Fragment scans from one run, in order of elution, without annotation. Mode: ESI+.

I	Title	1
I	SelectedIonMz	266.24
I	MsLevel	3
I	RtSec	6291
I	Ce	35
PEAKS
(80.911,6)
(136.280,4)
(248.313,100)
//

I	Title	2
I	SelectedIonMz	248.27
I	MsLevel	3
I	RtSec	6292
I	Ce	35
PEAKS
(82.919,11)
(94.013,15)
(95.495,12)
(107.229,16)
(108.112,8)
(109.089,16)
(109.876,6)
(121.065,24)
(122.000,77)
(122.924,5)
(134.990,36)
(136.022,41)
(137.973,17)
(148.438,8)
(149.411,53)
(150.202,100)
(150.933,7)
(152.241,5)
(163.052,40)
(164.049,99)
(165.109,15)
(166.112,14)
(177.133,30)
(178.068,96)
(180.001,5)
(191.124,17)
(192.206,96)
(199.695,4)
(205.096,4)
(206.179,23)
(219.101,6)
(220.152,16)
//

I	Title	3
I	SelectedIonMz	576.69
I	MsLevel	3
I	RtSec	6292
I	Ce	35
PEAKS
(306.593,10)
(313.189,8)
(322.402,38)
(324.505,55)
(325.437,24)
(366.421,11)
(558.542,20)
(560.639,100)
(561.557,55)
//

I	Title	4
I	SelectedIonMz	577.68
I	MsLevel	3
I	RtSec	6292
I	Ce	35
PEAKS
(205.284,17)
(211.285,13)
(264.475,6)
(268.791,27)
(294.807,5)
(306.397,39)
(322.402,26)
(323.454,19)
(324.336,42)
(325.508,27)
(343.211,4)
(366.624,14)
(401.333,12)
(479.578,6)
(521.000,7)
(558.384,15)
(560.040,48)
(560.890,100)
(561.845,40)
(562.694,29)
//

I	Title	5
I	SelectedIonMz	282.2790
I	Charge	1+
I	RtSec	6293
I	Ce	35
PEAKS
(149.033,5)
(185.141,5)
(247.198,21)
(248.284,74)
(265.201,30)
(266.197,100)
//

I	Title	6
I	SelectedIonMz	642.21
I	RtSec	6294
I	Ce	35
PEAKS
(207.023,4)
(223.163,16)
(265.060,5)
(267.062,19)
(297.051,15)
(338.862,7)
(355.162,65)
(371.102,100)
(377.345,4)
(429.186,21)
(445.184,22)
(507.403,11)
(532.646,6)
(549.511,5)
(576.738,8)
(592.738,27)
(593.557,9)
(611.511,12)
(625.528,15)
//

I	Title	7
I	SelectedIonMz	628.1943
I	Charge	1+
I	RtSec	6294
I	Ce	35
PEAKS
(209.013,7)
(226.226,6)
(271.057,8)
(297.945,6)
(371.986,6)
(446.021,5)
(477.343,4)
(479.969,6)
(492.992,4)
(507.226,6)
(561.595,9)
(579.195,11)
(580.603,14)
(583.615,5)
(593.302,7)
(594.056,7)
(597.721,4)
(600.953,7)
(610.372,9)
(611.308,100)
(612.178,9)
//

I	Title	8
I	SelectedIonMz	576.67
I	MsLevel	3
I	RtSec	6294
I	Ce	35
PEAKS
(173.100,7)
(193.123,17)
(263.390,7)
(295.081,12)
(296.217,5)
(312.179,20)
(322.576,17)
(324.420,48)
(378.628,6)
(409.620,4)
(478.777,8)
(560.781,100)
(561.846,24)
//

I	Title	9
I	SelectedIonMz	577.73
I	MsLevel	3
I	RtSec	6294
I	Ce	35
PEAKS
(197.236,7)
(264.263,8)
(268.226,6)
(295.858,11)
(312.308,13)
(323.327,9)
(324.335,13)
(325.490,51)
(465.765,7)
(481.764,9)
(560.784,55)
(561.847,100)
//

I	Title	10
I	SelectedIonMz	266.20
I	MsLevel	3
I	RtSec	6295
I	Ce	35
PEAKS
(178.213,10)
(248.288,100)
//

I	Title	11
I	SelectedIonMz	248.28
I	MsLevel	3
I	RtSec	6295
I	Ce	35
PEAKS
(80.848,12)
(81.905,9)
(93.290,10)
(94.045,4)
(94.923,25)
(107.109,8)
(107.848,11)
(109.119,6)
(110.147,8)
(121.060,20)
(121.956,15)
(122.617,6)
(124.108,14)
(135.137,63)
(136.146,68)
(136.902,14)
(149.068,62)
(150.056,65)
(150.994,25)
(152.177,14)
(163.097,55)
(164.092,100)
(164.987,39)
(166.090,48)
(177.036,29)
(178.123,83)
(191.111,6)
(192.150,99)
(206.194,31)
(220.129,5)
//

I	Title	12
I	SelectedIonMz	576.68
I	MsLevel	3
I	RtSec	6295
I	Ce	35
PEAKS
(228.569,9)
(259.077,5)
(265.464,5)
(289.160,5)
(296.241,4)
(306.305,4)
(312.378,7)
(313.181,6)
(320.542,7)
(322.254,15)
(324.344,55)
(325.297,22)
(342.393,4)
(366.469,8)
(496.033,7)
(519.642,7)
(520.678,6)
(560.624,100)
(561.859,90)
//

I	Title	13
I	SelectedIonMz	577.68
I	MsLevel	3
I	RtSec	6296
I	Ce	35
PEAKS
(170.361,7)
(210.580,14)
(236.284,8)
(261.404,9)
(295.260,11)
(304.870,10)
(306.176,8)
(322.351,19)
(323.399,7)
(324.367,49)
(325.376,46)
(342.341,4)
(343.368,5)
(379.311,7)
(559.486,10)
(560.606,100)
(561.740,85)
(562.592,7)
//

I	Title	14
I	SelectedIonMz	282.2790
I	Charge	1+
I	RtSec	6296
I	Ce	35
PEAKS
(178.117,4)
(184.179,4)
(192.172,5)
(212.210,4)
(227.277,5)
(247.245,33)
(248.241,80)
(265.228,49)
(266.233,100)
//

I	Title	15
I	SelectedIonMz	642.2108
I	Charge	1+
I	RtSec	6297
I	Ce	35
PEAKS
(223.120,12)
(267.028,14)
(281.054,4)
(340.997,6)
(355.122,58)
(370.988,100)
(429.165,11)
(445.013,51)
(507.276,6)
(574.906,4)
(592.690,22)
(611.242,9)
(623.704,6)
(624.367,4)
(625.209,8)
//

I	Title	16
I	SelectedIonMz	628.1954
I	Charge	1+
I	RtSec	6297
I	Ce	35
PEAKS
(254.994,5)
(362.237,4)
(441.464,4)
(477.325,5)
(501.369,7)
(507.228,11)
(515.993,5)
(561.892,4)
(575.695,5)
(577.997,5)
(579.215,13)
(592.419,8)
(593.344,9)
(594.068,5)
(597.670,12)
(610.727,20)
(611.347,100)
(612.382,28)
//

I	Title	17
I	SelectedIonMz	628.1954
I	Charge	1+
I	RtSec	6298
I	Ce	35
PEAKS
(260.873,6)
(351.133,9)
(357.262,14)
(365.111,6)
(366.127,4)
(391.806,7)
(396.253,7)
(415.461,11)
(447.003,9)
(457.348,8)
(471.107,5)
(478.121,5)
(481.482,5)
(516.892,4)
(545.470,9)
(551.309,6)
(562.223,12)
(568.504,4)
(580.293,12)
(581.291,5)
(594.038,18)
(594.959,6)
(598.582,5)
(599.352,6)
(611.255,25)
(612.309,100)
(613.413,19)
//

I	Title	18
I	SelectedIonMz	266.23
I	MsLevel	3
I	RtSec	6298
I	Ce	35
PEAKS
(111.093,5)
(136.126,4)
(150.157,6)
(164.077,4)
(178.136,5)
(248.292,100)
//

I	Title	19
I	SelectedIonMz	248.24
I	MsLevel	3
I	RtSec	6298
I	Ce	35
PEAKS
(81.921,6)
(93.107,8)
(93.992,5)
(95.085,26)
(96.036,6)
(106.996,15)
(108.085,6)
(108.995,8)
(121.066,17)
(122.023,27)
(123.065,9)
(124.110,11)
(135.218,30)
(136.131,49)
(138.140,5)
(149.105,45)
(150.092,67)
(151.102,10)
(152.225,6)
(163.079,40)
(164.086,100)
(177.016,28)
(178.112,61)
(180.400,6)
(191.217,8)
(192.149,57)
(206.127,36)
(220.195,14)
//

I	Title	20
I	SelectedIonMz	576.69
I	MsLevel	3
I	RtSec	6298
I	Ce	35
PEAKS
(194.132,4)
(312.251,7)
(322.374,11)
(324.276,52)
(325.407,7)
(560.636,100)
(561.760,35)
//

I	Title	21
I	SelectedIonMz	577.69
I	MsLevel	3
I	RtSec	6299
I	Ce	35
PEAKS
(150.438,4)
(237.972,5)
(264.359,5)
(265.508,4)
(295.134,9)
(296.108,4)
(303.532,5)
(305.400,10)
(312.351,10)
(322.518,12)
(323.379,5)
(324.619,40)
(325.600,19)
(352.273,5)
(366.112,10)
(367.295,6)
(380.346,6)
(392.566,5)
(513.332,10)
(559.421,15)
(560.720,100)
(561.834,40)
//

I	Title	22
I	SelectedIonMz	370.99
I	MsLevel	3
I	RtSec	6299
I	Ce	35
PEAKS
(355.086,100)
//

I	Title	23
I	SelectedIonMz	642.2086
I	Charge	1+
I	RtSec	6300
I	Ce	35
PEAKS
(206.779,8)
(222.970,26)
(237.111,10)
(267.061,10)
(279.044,9)
(281.184,10)
(321.070,5)
(341.242,10)
(355.144,40)
(371.026,100)
(425.721,4)
(429.142,29)
(436.526,11)
(445.050,33)
(529.188,5)
(539.663,9)
(554.658,7)
(567.669,8)
(583.600,10)
(585.272,4)
(592.715,18)
(593.594,7)
(611.135,26)
(621.160,4)
(624.197,7)
(625.216,8)
//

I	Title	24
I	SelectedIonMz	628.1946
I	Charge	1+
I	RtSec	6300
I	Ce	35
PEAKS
(310.297,5)
(355.072,7)
(371.082,8)
(371.896,12)
(432.144,4)
(446.307,5)
(477.279,6)
(507.265,7)
(561.615,4)
(579.258,14)
(593.529,6)
(594.370,5)
(611.208,100)
(612.399,31)
//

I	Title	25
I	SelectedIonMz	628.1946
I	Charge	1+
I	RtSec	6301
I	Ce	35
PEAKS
(223.013,31)
(251.015,18)
(262.122,8)
(269.043,9)
(295.288,46)
(307.114,11)
(329.254,13)
(337.964,30)
(357.151,38)
(359.401,20)
(370.865,48)
(372.928,87)
(374.734,5)
(409.493,11)
(420.096,25)
(432.391,19)
(438.860,4)
(446.039,9)
(447.232,45)
(465.164,4)
(508.878,15)
(512.737,16)
(517.619,7)
(532.299,15)
(541.978,18)
(545.553,24)
(548.872,32)
(565.547,9)
(570.627,12)
(581.241,27)
(598.394,62)
(611.412,18)
(612.215,100)
(613.684,17)
//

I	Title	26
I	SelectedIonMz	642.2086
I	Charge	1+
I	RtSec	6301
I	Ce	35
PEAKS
(222.982,9)
(224.117,36)
(234.989,13)
(267.183,15)
(268.204,10)
(280.922,9)
(297.070,9)
(298.342,11)
(325.193,11)
(355.108,43)
(356.062,76)
(371.135,100)
(371.971,51)
(433.283,36)
(445.430,20)
(446.170,32)
(459.547,9)
(485.404,14)
(493.528,11)
(507.323,10)
(508.483,12)
(509.309,10)
(521.042,10)
(523.388,12)
(529.253,12)
(547.251,16)
(548.117,10)
(557.864,10)
(575.312,18)
(593.549,60)
(594.451,17)
(611.073,33)
(612.356,21)
(624.313,12)
(625.357,76)
(626.108,13)
//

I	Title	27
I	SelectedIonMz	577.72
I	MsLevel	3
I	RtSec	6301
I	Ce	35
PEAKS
(170.056,5)
(208.209,4)
(241.264,14)
(304.495,5)
(308.685,5)
(312.333,7)
(313.242,5)
(324.410,30)
(325.279,27)
(326.414,8)
(342.181,9)
(380.341,5)
(489.734,5)
(561.682,100)
(562.883,13)
//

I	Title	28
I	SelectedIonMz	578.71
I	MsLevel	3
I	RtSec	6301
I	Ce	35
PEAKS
(169.104,12)
(264.708,20)
(315.400,7)
(324.341,52)
(325.331,15)
(326.772,88)
(409.640,15)
(550.355,18)
(562.058,39)
(562.763,100)
(563.737,9)
//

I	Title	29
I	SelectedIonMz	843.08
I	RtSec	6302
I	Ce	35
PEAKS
(222.173,34)
(561.272,100)
//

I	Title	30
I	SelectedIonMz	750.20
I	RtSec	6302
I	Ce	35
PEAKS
(374.731,43)
(390.443,56)
(555.498,44)
(634.040,100)
//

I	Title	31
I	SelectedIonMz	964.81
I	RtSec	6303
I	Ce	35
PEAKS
(399.698,45)
(427.686,28)
(528.326,25)
(799.660,100)
(946.969,24)
//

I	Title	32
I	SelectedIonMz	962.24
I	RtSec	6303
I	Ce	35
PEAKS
(901.571,100)
//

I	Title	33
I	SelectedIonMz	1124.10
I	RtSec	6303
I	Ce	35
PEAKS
(640.166,19)
(978.888,100)
//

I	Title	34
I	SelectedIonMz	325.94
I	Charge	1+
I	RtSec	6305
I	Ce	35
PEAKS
(196.027,5)
(268.225,28)
(269.247,59)
(284.687,100)
(312.386,9)
//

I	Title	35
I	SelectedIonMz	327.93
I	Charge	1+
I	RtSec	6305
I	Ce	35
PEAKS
(169.070,4)
(248.963,5)
(285.011,6)
(286.771,100)
(291.260,10)
(298.342,5)
(306.803,31)
(309.236,38)
(313.776,8)
//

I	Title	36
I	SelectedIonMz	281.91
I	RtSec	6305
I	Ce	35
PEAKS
(240.885,100)
(247.250,18)
(265.248,29)
//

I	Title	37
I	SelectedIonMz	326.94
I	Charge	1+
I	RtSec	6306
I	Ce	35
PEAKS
(110.125,4)
(269.176,28)
(285.783,100)
(286.951,6)
(298.832,14)
(303.978,15)
(306.191,8)
(309.041,22)
//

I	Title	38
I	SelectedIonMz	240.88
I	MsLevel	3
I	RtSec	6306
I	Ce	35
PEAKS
(196.951,17)
(199.911,88)
(212.892,100)
(217.851,10)
(230.714,8)
//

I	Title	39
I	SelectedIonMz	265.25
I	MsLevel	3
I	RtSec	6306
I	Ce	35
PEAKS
(111.229,9)
(125.003,11)
(148.992,5)
(153.094,4)
(163.074,8)
(165.066,8)
(177.044,14)
(209.262,4)
(247.316,100)
//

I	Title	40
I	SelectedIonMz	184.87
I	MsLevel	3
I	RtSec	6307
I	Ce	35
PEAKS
(139.876,7)
(140.941,100)
(143.972,89)
(155.690,7)
(156.714,5)
(161.760,4)
//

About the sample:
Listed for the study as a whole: food metagenome, blank sample
Mass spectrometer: LTQ-FT (Thermo Fisher Scientific)
This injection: organism: food metagenome; food: Lactic acid bacteria beverages
Title: Untargeted metabolome analysis of foods using LC-MS (1)
